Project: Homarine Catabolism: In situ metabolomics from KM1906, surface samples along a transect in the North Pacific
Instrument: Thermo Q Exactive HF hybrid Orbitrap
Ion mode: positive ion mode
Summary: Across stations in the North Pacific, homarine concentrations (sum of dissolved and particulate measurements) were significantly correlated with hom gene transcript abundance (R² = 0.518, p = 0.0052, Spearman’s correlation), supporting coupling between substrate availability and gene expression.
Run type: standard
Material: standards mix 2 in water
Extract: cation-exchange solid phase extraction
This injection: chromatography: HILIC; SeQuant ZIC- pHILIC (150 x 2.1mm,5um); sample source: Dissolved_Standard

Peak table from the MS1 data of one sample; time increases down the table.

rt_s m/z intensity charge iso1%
405 377.095 3.2e4 - -
405 103.087 4.8e4 - -
405 171.102 3.5e4 - -
405 312.041 2.5e4 - -
406 248.089 1.3e5 - -
406 195.088 6.1e4 - -
406 153.091 4.6e4 - -
406 101.060 3.8e4 - -
406 144.077 3.3e4 - -
406 89.060 3.3e4 - -
407 115.123 1.9e5 - -
407 426.153 1.5e5 - -
407 541.148 1.4e5 - -
407 144.102 7.2e4 - -
407 188.958 5.9e4 - -
407 68.025 5.6e4 - -
407 195.123 4.9e4 - -
407 172.097 4.5e4 - -
407 128.107 3.8e4 - -
407 213.094 3.1e4 - -
407 312.229 2.9e4 - -
407 91.051 2.7e4 - -
408 478.041 9.6e4 - -
408 257.153 7.1e4 - -
408 129.073 6.6e4 - -
408 227.284 6.2e4 - -
408 142.123 5.1e4 - -
408 110.047 4.3e4 - -
408 330.264 3.8e4 - -
409 248.170 1.3e5 - -
409 365.205 1.1e5 - -
409 352.197 1.1e5 - -
409 421.187 8.0e4 - -
409 503.119 7.2e4 - -
409 659.113 6.7e4 - -
409 408.037 5.3e4 - -
409 292.014 4.3e4 - -
409 256.166 3.3e4 - -
409 206.140 3.2e4 - -
410 225.208 1.8e5 - -
